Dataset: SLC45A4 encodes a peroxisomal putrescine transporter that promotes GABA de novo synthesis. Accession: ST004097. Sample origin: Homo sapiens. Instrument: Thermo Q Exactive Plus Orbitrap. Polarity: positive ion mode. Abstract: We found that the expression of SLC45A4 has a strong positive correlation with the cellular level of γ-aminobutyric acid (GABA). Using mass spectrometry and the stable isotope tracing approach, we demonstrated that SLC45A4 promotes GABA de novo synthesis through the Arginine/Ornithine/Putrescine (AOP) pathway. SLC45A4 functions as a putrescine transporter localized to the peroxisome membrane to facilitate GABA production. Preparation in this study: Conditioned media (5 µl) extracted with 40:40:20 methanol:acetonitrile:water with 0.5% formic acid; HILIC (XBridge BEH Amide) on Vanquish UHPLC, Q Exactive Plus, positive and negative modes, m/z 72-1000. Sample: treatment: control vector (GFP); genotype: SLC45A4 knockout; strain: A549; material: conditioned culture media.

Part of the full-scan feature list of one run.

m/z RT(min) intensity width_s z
358.207 4.43 1.3e5 24 -
120.102 4.43 7.4e4 11 -
446.217 4.43 4.3e4 5 -
323.197 4.43 4.0e4 21 -
168.138 4.43 3.9e4 38 -
267.195 4.43 5.5e4 101 -
247.227 4.43 4.4e4 34 -
474.249 4.44 7.5e4 8 -
238.165 4.44 5.1e4 221 -
408.223 4.44 4.3e4 4 -
393.266 4.45 5.0e4 43 -
183.113 4.45 3.8e4 21 -
441.297 4.45 3.7e4 14 -
217.107 4.45 1.5e5 29 -
282.191 4.45 5.8e4 61 -
555.924 4.45 5.8e4 6 -
306.264 4.45 5.3e4 29 -
363.117 4.45 5.1e4 15 -
205.033 4.45 4.7e4 46 -
270.279 4.45 4.7e4 70 -
103.132 4.45 4.7e4 41 -
123.117 4.45 4.5e4 25 -
240.131 4.45 3.9e4 10 -
536.859 4.45 3.8e4 4 -
203.223 4.46 5.9e4 58 -
167.118 4.46 5.7e4 76 -
267.172 4.46 5.1e4 12 -
157.083 4.46 4.6e4 20 -
158.190 4.46 4.5e4 27 -
252.181 4.46 4.2e4 15 -
153.077 4.46 3.9e4 5 -
163.983 4.46 3.9e4 5 -
184.133 4.46 4.8e4 64 -
84.056 4.46 4.4e4 59 -
179.128 4.46 4.1e4 51 -
179.118 4.47 4.6e4 83 -
155.076 4.47 4.0e4 5 -
121.040 4.47 5.1e4 70 -
106.087 4.48 1.6e5 42 -
200.201 4.48 5.6e4 77 -
130.061 4.48 5.5e4 48 -
207.124 4.48 4.6e4 62 -
174.113 4.48 4.5e4 53 -
192.138 4.49 5.6e4 46 -
183.077 4.49 4.6e4 36 -
222.149 4.49 4.4e4 51 -
123.081 4.49 4.2e4 17 -
175.108 4.49 3.9e4 5 -
134.106 4.49 9.4e4 13 -
185.129 4.49 4.8e4 107 -
186.113 4.49 4.5e4 74 -
266.160 4.49 4.4e4 16 -
278.211 4.49 4.2e4 15 -
167.013 4.50 9.5e4 14 -
174.149 4.50 5.2e4 17 -
198.149 4.50 4.3e4 21 -
97.065 4.50 3.7e4 10 -
101.060 4.50 6.1e4 77 -
245.063 4.50 3.7e4 3 -
158.118 4.51 1.1e5 15 -
332.183 4.51 4.2e4 17 -
80.948 4.51 3.9e4 4 -
156.138 4.51 1.3e5 45 -
245.095 4.51 8.0e4 7 -
115.076 4.51 5.5e4 36 -
167.107 4.51 4.5e4 18 -
235.118 4.52 6.0e4 32 -
172.097 4.52 4.6e4 61 -
243.064 4.52 4.2e4 21 -
129.019 4.52 4.0e4 8 -
226.180 4.53 1.7e5 36 -
244.998 4.53 6.0e4 6 -
148.097 4.53 1.2e5 39 -
135.003 4.54 8.5e4 6 -
264.144 4.54 4.9e4 163 -
156.102 4.54 4.8e4 52 -
206.129 4.54 4.6e4 18 -
191.091 4.54 4.3e4 17 -
146.081 4.54 4.2e4 19 -
198.113 4.54 4.0e4 12 -
172.133 4.54 4.0e4 16 -
252.181 4.54 3.9e4 2 -
268.175 4.54 3.8e4 20 -
173.129 4.54 9.8e4 18 -
133.099 4.54 9.0e4 13 -
380.254 4.54 6.0e4 17 -
309.217 4.54 5.0e4 58 -
256.154 4.54 4.9e4 18 -
378.129 4.54 4.9e4 10 -
267.172 4.54 4.0e4 6 -
247.154 4.54 3.9e4 31 -
344.157 4.55 1.0e5 98 -
188.128 4.55 5.1e4 33 -
202.144 4.55 4.7e4 144 -
191.128 4.55 4.7e4 9 -
316.126 4.55 3.9e4 5 -
195.114 4.55 1.1e5 86 -
185.081 4.55 5.7e4 81 -
141.066 4.55 5.4e4 55 -
95.024 4.55 3.8e4 48 -
